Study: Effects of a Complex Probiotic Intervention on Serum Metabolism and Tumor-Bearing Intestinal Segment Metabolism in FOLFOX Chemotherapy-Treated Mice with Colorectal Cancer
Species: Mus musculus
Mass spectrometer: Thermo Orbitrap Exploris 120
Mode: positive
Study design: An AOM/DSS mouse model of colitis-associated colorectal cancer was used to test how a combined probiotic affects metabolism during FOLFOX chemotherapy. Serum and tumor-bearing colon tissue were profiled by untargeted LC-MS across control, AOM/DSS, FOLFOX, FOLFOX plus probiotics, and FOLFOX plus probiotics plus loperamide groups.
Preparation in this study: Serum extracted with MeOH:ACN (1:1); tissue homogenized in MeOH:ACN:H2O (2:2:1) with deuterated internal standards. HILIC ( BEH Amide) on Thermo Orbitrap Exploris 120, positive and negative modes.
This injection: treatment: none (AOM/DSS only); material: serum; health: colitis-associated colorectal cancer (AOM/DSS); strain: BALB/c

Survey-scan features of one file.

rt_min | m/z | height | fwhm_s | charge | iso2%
4.96 | 874.639 | 1.2e5 | 8 | - | -
4.96 | 1097.912 | 6.3e4 | 23 | - | -
4.97 | 130.086 | 3.2e6 | 17 | - | -
4.97 | 129.102 | 3.0e5 | 31 | - | -
4.97 | 144.102 | 1.5e5 | 22 | - | -
4.97 | 876.539 | 1.2e5 | 17 | - | -
4.97 | 133.100 | 9.5e4 | 4 | - | -
4.97 | 170.096 | 8.1e4 | 7 | - | -
4.97 | 1090.290 | 7.2e4 | 7 | - | -
4.98 | 310.169 | 2.1e5 | 28 | - | -
4.98 | 175.132 | 2.0e5 | 20 | - | -
4.98 | 169.094 | 1.7e5 | 12 | - | -
4.98 | 973.489 | 1.2e5 | 9 | - | -
4.98 | 175.102 | 7.4e4 | 7 | - | -
4.98 | 1038.520 | 6.6e4 | 4 | - | -
5.00 | 175.129 | 4.9e5 | 23 | - | -
5.00 | 175.111 | 4.1e5 | 8 | - | -
5.00 | 973.377 | 8.6e4 | 29 | - | -
5.00 | 1039.147 | 6.5e4 | 19 | - | -
5.01 | 147.107 | 7.7e4 | 15 | - | -
5.02 | 161.128 | 2.8e6 | 13 | 1 | -
5.02 | 357.250 | 5.1e5 | 4 | 1 | -
5.02 | 208.156 | 2.1e5 | 13 | - | -
5.02 | 971.930 | 1.3e5 | 5 | - | -
5.02 | 391.961 | 8.5e4 | 40 | - | -
5.02 | 175.180 | 7.3e4 | 22 | - | -
5.02 | 179.129 | 6.9e4 | 4 | - | -
5.03 | 216.134 | 8.2e4 | 98 | - | -
5.07 | 309.166 | 1.5e6 | 29 | - | -
5.07 | 876.440 | 1.3e5 | 29 | - | -
5.07 | 369.250 | 1.0e5 | 5 | - | -
5.10 | 175.143 | 1.7e6 | 10 | 1 | -
5.11 | 298.187 | 3.1e5 | 14 | 1 | -
5.11 | 151.626 | 3.0e5 | 6 | 2 | -
5.11 | 109.076 | 1.1e5 | 78 | - | -
5.11 | 98.060 | 1.1e5 | 47 | - | -
5.11 | 228.090 | 1.0e5 | 37 | - | -
5.12 | 151.062 | 1.0e5 | 98 | - | -
5.13 | 74.060 | 6.7e5 | 65 | - | -
5.13 | 175.115 | 6.3e5 | 14 | - | -
5.15 | 152.071 | 1.6e5 | 101 | - | -
5.15 | 290.269 | 1.2e5 | 102 | - | -
5.15 | 263.176 | 6.3e4 | 98 | - | -
5.19 | 110.071 | 1.3e6 | 10 | - | -
5.20 | 104.071 | 5.4e5 | 95 | - | -
5.20 | 146.081 | 2.4e5 | 96 | - | -
5.20 | 106.086 | 1.6e5 | 100 | - | -
5.20 | 84.064 | 7.3e4 | 99 | - | -
5.20 | 223.045 | 7.0e4 | 75 | - | -
5.20 | 316.188 | 6.3e4 | 27 | - | -
5.21 | 250.178 | 1.4e5 | 48 | - | -
5.21 | 127.098 | 7.2e4 | 24 | - | -
5.22 | 246.243 | 6.5e4 | 37 | - | -
5.25 | 83.060 | 1.6e6 | 77 | - | -
5.25 | 122.081 | 1.0e6 | 52 | - | -
5.25 | 114.066 | 8.6e5 | 115 | - | -
5.25 | 97.076 | 7.2e5 | 103 | 1 | -
5.25 | 99.092 | 1.1e5 | 34 | - | -
5.25 | 151.123 | 8.0e4 | 30 | - | -
5.25 | 230.248 | 6.6e4 | 9 | - | -
5.25 | 106.065 | 6.4e4 | 28 | - | -
5.26 | 120.081 | 1.8e5 | 24 | - | -
5.26 | 165.139 | 7.8e4 | 27 | - | -
5.28 | 191.154 | 8.2e4 | 19 | - | -
5.29 | 177.139 | 8.8e4 | 21 | - | -
5.33 | 301.141 | 1.2e5 | 94 | - | -
5.43 | 130.159 | 4.4e5 | 18 | 1 | -
5.43 | 246.197 | 8.9e4 | 23 | - | -
5.44 | 260.213 | 9.8e4 | 18 | - | -
5.58 | 250.988 | 1.1e5 | 24 | - | -
5.74 | 647.460 | 1.2e5 | 22 | - | -
